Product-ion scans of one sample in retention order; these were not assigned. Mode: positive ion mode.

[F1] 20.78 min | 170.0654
[100.9769,7]
[103.9629,15]
[104.8968,21]
[109.9615,8]
[110.9923,12]
[114.0968,100]
[119.0598,7]
[121.0084,7]

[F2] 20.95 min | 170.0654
[101.9548,46]
[116.0570,100]
[138.9108,59]
[144.0248,22]
[162.9257,25]

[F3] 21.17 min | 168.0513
[100.9537,14]
[102.9550,100]
[103.0374,16]
[114.0586,11]
[137.8200,13]
[160.9166,33]
[161.0338,11]

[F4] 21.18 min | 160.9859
[100.9541,26]
[101.0167,20]
[118.0941,46]
[125.0130,45]
[134.0276,100]

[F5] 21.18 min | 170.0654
[100.9558,100]
[101.0797,7]
[108.9667,16]
[119.0442,41]
[130.0575,12]
[131.0900,7]
[143.0739,23]
[157.0804,9]

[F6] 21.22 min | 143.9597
[100.9563,71]
[101.9563,92]
[101.9916,9]
[102.0306,7]
[103.9501,100]
[133.0577,7]
[141.1156,8]
[142.0390,10]

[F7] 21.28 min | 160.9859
[100.9584,90]
[104.9236,36]
[105.0305,100]
[114.9117,7]
[118.1541,9]

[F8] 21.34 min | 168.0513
[122.9763,100]
[133.8969,27]
[139.0751,29]
[143.0910,32]
[151.0155,39]
[151.8849,30]

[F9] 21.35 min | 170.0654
[103.5046,10]
[113.3911,17]
[117.9053,11]
[125.5333,12]
[136.8884,100]
[165.0763,13]

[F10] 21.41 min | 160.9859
[100.9602,100]
[101.0169,31]
[101.9641,18]
[102.9416,19]
[103.0384,27]
[109.9319,16]
[115.9895,39]
[127.9495,12]
[130.0606,40]

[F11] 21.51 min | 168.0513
[100.8539,100]
[100.9418,33]
[102.9667,45]
[117.9675,65]
[160.9577,33]
[164.1946,39]

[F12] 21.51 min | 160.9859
[100.9561,100]
[103.0640,4]
[115.0544,26]
[124.9691,21]
[130.0578,13]
[134.0912,5]
[136.0249,5]
[153.0859,5]
[157.1531,4]

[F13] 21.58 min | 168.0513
[101.9501,17]
[102.9536,36]
[104.9503,100]
[127.1672,12]
[138.9099,15]
[149.1523,12]
[154.8545,12]

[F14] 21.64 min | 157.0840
[101.9641,100]
[116.9500,43]
[118.9377,31]
[120.9072,12]

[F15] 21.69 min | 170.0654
[100.9521,100]
[119.9582,26]
[128.9751,6]
[136.8890,48]
[138.8510,9]
[142.8785,7]

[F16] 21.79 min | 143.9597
[101.9339,38]
[104.9302,27]
[125.5843,100]
[128.8198,25]
[139.4038,26]

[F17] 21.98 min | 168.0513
[100.9586,74]
[102.0866,76]
[102.9522,76]
[119.0525,84]
[136.9123,100]
[163.8747,46]

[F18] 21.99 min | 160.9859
[100.9593,100]
[102.9557,64]
[106.0610,43]
[121.0262,37]
[121.0528,19]
[123.9266,78]
[154.0291,8]

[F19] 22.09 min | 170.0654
[100.9563,100]
[104.9966,9]
[115.0465,11]
[133.9996,8]
[142.8635,6]
[162.9223,19]

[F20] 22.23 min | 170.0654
[100.9557,100]
[103.9405,19]
[110.8475,11]
[126.9371,46]
[133.0228,22]
[134.9038,29]
[137.0036,13]
[155.9472,13]
[157.8770,28]
[157.9169,11]

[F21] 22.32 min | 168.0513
[104.0778,5]
[115.0541,31]
[124.9592,6]
[157.9749,100]
[158.1256,5]
[158.1614,5]
[159.0184,6]
[159.0421,7]

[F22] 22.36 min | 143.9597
[100.9567,100]
[101.0204,5]
[101.0843,6]
[102.0878,30]
[133.8903,5]
[136.1384,5]

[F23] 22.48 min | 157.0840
[101.0183,36]
[102.9730,100]
[103.1099,19]
[114.9070,40]
[115.9539,37]
[148.9921,19]

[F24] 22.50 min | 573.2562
[116.8811,10]
[164.8554,4]
[204.8693,4]
[205.8637,5]
[207.8621,4]
[271.1148,5]
[343.1392,37]
[344.1407,6]
[363.7264,5]
[408.0670,5]
[409.3020,5]
[481.7408,5]
[501.2313,22]
[573.2524,100]

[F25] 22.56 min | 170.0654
[100.9564,79]
[116.0619,79]
[122.8920,47]
[127.1322,16]
[134.9008,100]
[138.8501,17]
[142.0478,27]

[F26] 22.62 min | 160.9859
[100.9577,100]
[101.0804,5]
[119.1236,5]
[119.9152,5]
[123.8758,5]
[130.0606,15]
[133.0286,5]
[154.1422,5]

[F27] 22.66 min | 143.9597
[100.9549,100]
[122.9105,8]
[142.0707,9]

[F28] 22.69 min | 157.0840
[100.9538,100]
[101.0143,13]
[101.9580,34]
[105.9507,10]
[116.9452,10]
[116.9666,7]

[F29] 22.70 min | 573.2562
[116.8775,3]
[142.9135,5]
[199.9417,3]
[210.0471,3]
[250.8683,3]
[343.1400,33]
[344.1510,4]
[360.2722,3]
[388.7825,4]
[400.3127,3]
[485.1956,4]
[501.2354,11]
[502.2472,4]
[573.2513,100]

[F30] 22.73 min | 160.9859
[100.9554,100]
[101.0572,21]
[103.0363,26]
[103.0574,27]
[104.9268,54]
[106.0638,58]
[117.0582,25]
[118.0649,53]
[131.0698,12]
[151.9284,22]

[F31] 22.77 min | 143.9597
[100.9602,100]
[101.0278,10]
[103.9541,31]
[103.9960,11]
[104.0514,84]
[130.1151,10]
[131.8331,14]

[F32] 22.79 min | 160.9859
[100.9578,100]
[100.9886,42]
[101.0453,73]
[101.1264,64]
[114.9717,45]
[152.1241,25]

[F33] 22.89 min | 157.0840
[100.9531,38]
[101.0191,36]
[102.9543,100]
[119.9170,9]
[120.9539,35]
[123.9032,9]
[124.9588,80]
[136.8716,15]

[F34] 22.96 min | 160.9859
[100.9607,100]
[103.0114,61]
[114.9728,34]
[115.0531,82]
[120.0762,35]
[128.0598,53]
[140.8256,11]

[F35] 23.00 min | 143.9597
[100.9566,100]
[101.0803,8]
[102.9530,20]
[103.9544,22]
[107.8859,5]
[130.9985,6]

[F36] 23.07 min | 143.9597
[100.9548,100]
[105.0904,7]
[108.1342,6]

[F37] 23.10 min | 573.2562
[156.9615,3]
[160.8697,4]
[207.8557,3]
[250.8663,3]
[271.1224,4]
[319.8812,3]
[325.1299,4]
[330.7883,2]
[343.1382,28]
[344.1487,4]
[380.7864,3]
[463.1889,3]
[501.2345,10]
[573.2540,100]

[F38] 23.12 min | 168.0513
[100.9563,41]
[102.9565,100]
[103.0814,9]
[112.0973,31]
[112.9156,18]
[114.8371,9]
[124.0913,8]
[149.0763,9]
[154.9329,9]

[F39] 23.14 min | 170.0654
[102.9541,100]
[121.1280,7]
[124.8484,10]
[127.8535,8]
[141.0510,7]
[147.1123,11]

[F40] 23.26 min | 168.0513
[100.9579,100]
[101.0823,8]
[105.9536,44]
[126.9490,22]

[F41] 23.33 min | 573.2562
[205.8960,2]
[238.8033,3]
[239.0638,4]
[271.1270,3]
[321.2719,2]
[324.7862,2]
[339.7647,3]
[343.1390,25]
[344.1361,4]
[396.7802,2]
[427.7530,2]
[429.2139,3]
[501.2366,7]
[573.2522,100]

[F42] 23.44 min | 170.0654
[122.8510,13]
[134.9025,100]
[145.0018,11]
[147.0489,8]
[154.0008,17]

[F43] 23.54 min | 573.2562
[114.0581,3]
[133.0857,3]
[133.8773,5]
[190.8500,3]
[250.8681,4]
[271.1133,5]
[325.1219,7]
[343.1345,22]
[344.1313,7]
[371.7350,4]
[408.3665,3]
[412.7901,4]
[501.2315,18]
[573.2513,100]

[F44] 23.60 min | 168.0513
[100.9536,31]
[101.9166,12]
[103.0550,100]
[104.9486,20]
[119.1264,18]
[124.9628,30]
[152.9303,48]

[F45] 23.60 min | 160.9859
[100.9584,100]
[104.9043,55]
[106.0708,52]
[117.0924,14]
[140.1015,13]
[141.1822,11]
[150.0998,22]

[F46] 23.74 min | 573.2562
[146.9215,3]
[210.8094,3]
[294.7528,3]
[297.8138,3]
[323.9250,3]
[324.8753,5]
[343.1389,26]
[344.1387,8]
[395.7232,4]
[399.2340,3]
[454.7623,3]
[473.6901,4]
[501.2288,20]
[573.2532,100]

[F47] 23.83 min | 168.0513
[100.9542,100]
[106.0676,8]
[112.0455,6]
[122.9557,9]
[127.9919,6]
[130.8908,12]
[140.0872,6]
[144.9803,6]
[151.1220,6]

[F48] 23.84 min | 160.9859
[100.9603,100]
[101.0865,5]
[104.9487,34]
[129.0632,29]
[130.0661,41]

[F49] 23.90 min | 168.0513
[104.9476,100]
[110.8445,17]
[112.9913,67]
[126.9700,15]
[127.8311,15]
[130.9535,28]
[164.0699,15]

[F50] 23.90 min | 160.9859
[100.9576,100]
[102.9454,94]
[102.9997,14]
[105.9255,64]
[110.0106,50]
[110.9551,43]
[113.8805,8]
[117.0544,18]
[130.0643,60]
[132.1606,9]
[146.0846,18]

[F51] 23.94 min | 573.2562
[118.8730,6]
[250.8617,4]
[253.1069,3]
[290.8476,3]
[304.7925,5]
[308.8217,3]
[325.1255,5]
[335.8966,3]
[343.1414,33]
[370.2643,4]
[370.7773,4]
[501.2307,14]
[502.2312,5]
[573.2577,100]

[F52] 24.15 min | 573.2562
[133.0871,4]
[250.8223,3]
[271.1212,3]
[343.1397,34]
[344.1416,8]
[350.2766,4]
[360.8473,4]
[381.7549,3]
[443.0526,3]
[458.8425,3]
[464.7103,4]
[501.2344,13]
[502.2253,4]
[573.2525,100]

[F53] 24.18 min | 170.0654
[129.0564,7]
[130.9632,19]
[133.0266,35]
[150.1046,7]
[161.9155,100]

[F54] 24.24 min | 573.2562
[116.8805,4]
[138.8755,5]
[207.8584,4]
[216.9180,4]
[271.1184,3]
[301.2101,3]
[343.1385,40]
[344.1382,5]
[357.7867,4]
[414.2185,4]
[501.2298,21]
[502.2307,4]
[503.2472,4]
[573.2576,100]

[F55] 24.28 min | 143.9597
[100.9567,100]
[100.9998,25]
[115.8384,23]
[122.1256,20]
[123.0826,20]
[139.0386,30]

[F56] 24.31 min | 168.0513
[101.4718,27]
[113.9092,100]
[124.9459,60]
[138.4053,10]
[143.0363,9]
[143.6943,9]
[144.2449,10]
[153.3099,10]

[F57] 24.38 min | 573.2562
[116.8783,6]
[161.9686,4]
[172.9227,4]
[216.9104,6]
[316.2695,5]
[343.1404,37]
[344.1389,9]
[348.8632,4]
[401.6676,4]
[402.8168,5]
[435.7494,4]
[501.2333,31]
[502.2354,5]
[573.2568,100]

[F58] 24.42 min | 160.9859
[100.9587,100]
[103.9564,55]
[104.0806,4]
[106.0381,11]
[115.0565,18]
[121.9012,6]
[146.0555,36]

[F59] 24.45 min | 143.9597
[100.9518,100]
[104.2705,21]
[105.2078,19]
[109.5512,18]
[137.0081,20]
[140.4172,22]

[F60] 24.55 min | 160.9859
[100.9570,100]
[101.0763,6]
[102.9591,39]
[107.9906,6]
[124.9614,43]
[131.0733,45]
[131.9984,15]
[132.0235,7]
[132.0763,45]

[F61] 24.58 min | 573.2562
[236.8017,4]
[271.1147,8]
[325.1264,3]
[338.8471,5]
[343.1375,22]
[344.1378,4]
[391.7823,3]
[410.7582,4]
[424.7438,4]
[476.8010,3]
[501.2353,13]
[502.2294,5]
[547.6427,3]
[573.2546,100]

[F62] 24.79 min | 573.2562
[198.9408,3]
[205.8635,4]
[271.1168,3]
[282.8763,3]
[317.2663,4]
[343.1368,30]
[344.1409,5]
[414.1852,3]
[420.7935,3]
[428.7267,4]
[501.2344,19]
[502.2423,3]
[543.3390,3]
[573.2560,100]

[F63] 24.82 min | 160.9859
[100.0645,6]
[100.9554,71]
[101.9534,100]
[102.0736,7]
[102.9368,21]
[104.0771,6]
[107.0579,17]
[115.8391,6]
[116.0557,77]
[117.0646,9]
[146.0911,9]
[155.0259,7]
[156.9571,7]
[156.9905,7]

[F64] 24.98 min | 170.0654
[100.9589,64]
[102.9535,100]
[106.0987,12]
[117.1049,12]
[119.9591,12]
[127.0535,53]
[134.9939,17]
[138.0621,12]

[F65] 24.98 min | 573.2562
[117.8673,4]
[158.8539,5]
[271.1178,7]
[324.7952,7]
[326.7958,7]
[333.8019,3]
[343.1377,31]
[344.1472,5]
[348.7853,5]
[394.8361,4]
[411.7810,3]
[485.1902,5]
[501.2261,10]
[573.2545,100]

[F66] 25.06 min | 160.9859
[100.9562,100]
[103.0414,37]
[129.1576,7]
[146.0995,33]

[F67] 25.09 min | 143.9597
[100.9537,100]
[104.0471,52]
[112.9782,10]
[114.0462,10]

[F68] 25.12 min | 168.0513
[100.9641,28]
[102.9550,61]
[103.0806,9]
[106.9702,100]
[108.0203,9]

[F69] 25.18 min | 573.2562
[163.8697,5]
[182.9647,6]
[205.8631,4]
[273.8598,2]
[343.1373,40]
[343.8153,3]
[344.1450,4]
[370.0256,3]
[375.3950,3]
[396.7722,4]
[424.7308,3]
[501.2369,18]
[502.2328,6]
[573.2554,100]

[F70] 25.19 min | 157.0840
[100.9556,24]
[102.9478,100]
[103.9568,36]
[108.9632,30]
[129.9400,8]
[143.0663,48]

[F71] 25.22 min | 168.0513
[100.9550,60]
[101.0167,41]
[104.0543,100]
[106.1316,10]
[112.8909,9]
[115.0526,23]
[117.9954,10]
[124.9536,32]
[125.1617,11]
[130.9723,16]
[133.0240,12]

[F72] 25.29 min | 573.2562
[154.8284,3]
[250.8604,4]
[266.8552,2]
[271.1261,4]
[318.2582,3]
[343.1385,26]
[344.1442,9]
[373.8119,2]
[380.8459,4]
[408.1698,2]
[485.1267,2]
[501.2336,13]
[502.2305,4]
[573.2544,100]

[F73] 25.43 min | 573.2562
[210.1245,4]
[216.9169,3]
[253.1071,5]
[271.1148,4]
[321.3106,4]
[325.1385,5]
[343.1356,38]
[344.1429,4]
[388.7932,4]
[435.7741,3]
[501.2390,7]
[502.2333,3]
[525.1898,4]
[573.2556,100]

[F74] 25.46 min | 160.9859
[100.9600,19]
[101.0463,9]
[101.9533,7]
[104.0408,11]
[105.9538,19]
[106.9217,9]
[113.0247,6]
[117.0590,100]
[117.1114,6]
[117.1493,5]
[119.9642,5]
[143.9761,6]

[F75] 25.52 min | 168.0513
[100.9556,100]
[102.9529,64]
[104.9488,41]
[105.0594,11]
[108.0479,9]
[112.9636,46]
[120.9569,30]
[136.0765,42]
[155.8991,20]

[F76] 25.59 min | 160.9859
[100.9523,100]
[102.9350,41]
[103.0506,21]
[104.0033,9]
[112.0972,28]
[135.1251,7]

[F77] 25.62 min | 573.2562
[118.8767,4]
[205.8719,3]
[223.1105,3]
[271.1156,5]
[289.1262,3]
[343.1368,27]
[343.2978,3]
[344.1402,5]
[363.2878,4]
[398.8283,4]
[456.8152,3]
[501.2338,13]
[502.2319,8]
[573.2546,100]

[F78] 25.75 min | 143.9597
[100.9539,100]
[116.7766,13]
[127.6200,13]
[136.0644,26]

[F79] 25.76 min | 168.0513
[114.9407,33]
[119.9131,100]
[124.9608,85]
[140.9330,48]
[160.9141,28]
[161.9869,39]

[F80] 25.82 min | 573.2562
[118.8743,4]
[160.8679,3]
[205.8632,5]
[320.8174,3]
[343.1396,29]
[344.1341,5]
[348.7685,3]
[377.8072,3]
[406.7210,3]
[409.2892,3]
[436.7940,3]
[501.2407,16]
[502.2222,4]
[573.2556,100]

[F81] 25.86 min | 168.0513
[100.9546,15]
[124.9545,25]
[128.0555,9]
[130.0379,15]
[136.8882,54]
[140.0464,100]
[140.0867,15]
[161.8000,11]

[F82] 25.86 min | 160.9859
[100.9548,100]
[101.0746,5]
[101.9549,5]
[107.0131,10]
[124.9623,27]
[136.8887,18]

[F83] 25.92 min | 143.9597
[100.9545,100]
[102.9560,74]
[116.8880,12]
[119.0003,77]
[120.1275,15]
[123.1401,14]
[131.1121,15]

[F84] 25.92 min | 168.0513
[100.9589,100]
[101.8683,18]
[106.8700,16]
[111.0075,14]
[151.9124,14]

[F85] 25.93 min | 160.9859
[100.9553,100]
[120.8592,8]
[126.5294,9]
[140.7249,11]
[156.8980,24]

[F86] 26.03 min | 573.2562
[116.8742,3]
[186.9973,3]
[205.8702,3]
[240.8008,5]
[253.1087,3]
[271.1171,3]
[291.8501,3]
[325.1305,3]
[343.1395,31]
[344.1424,5]
[352.2645,3]
[501.2353,11]
[502.2419,5]
[573.2540,100]

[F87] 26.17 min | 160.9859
[100.9552,100]
[103.0117,5]
[104.9492,24]
[112.1470,5]
[116.0646,14]
[121.0899,6]
[138.0627,5]
[144.0550,6]

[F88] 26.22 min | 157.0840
[100.9557,100]
[101.0170,54]
[101.9612,58]
[103.9568,22]
[107.8430,13]
[115.0554,22]
[117.9542,13]
[152.1047,14]

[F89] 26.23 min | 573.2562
[116.8757,3]
[144.9561,3]
[145.9503,4]
[207.8602,4]
[246.8543,3]
[250.8611,4]
[271.1135,9]
[343.1353,30]
[344.1513,4]
[397.8105,3]
[400.2168,3]
[443.7401,4]
[501.2370,17]
[573.2559,100]

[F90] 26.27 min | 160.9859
[100.9582,100]
[101.0193,69]
[102.0229,21]
[102.0651,8]
[102.9788,10]
[104.1014,9]
[104.9385,24]
[118.1236,7]
[122.9787,24]
[124.9629,48]
[131.0668,42]
[133.0768,26]
[139.1537,7]

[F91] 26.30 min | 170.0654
[100.9550,100]
[118.8700,7]
[136.8976,17]
[142.0892,22]

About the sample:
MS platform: 6530 QTOF/MS
Run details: run type: blank
Title: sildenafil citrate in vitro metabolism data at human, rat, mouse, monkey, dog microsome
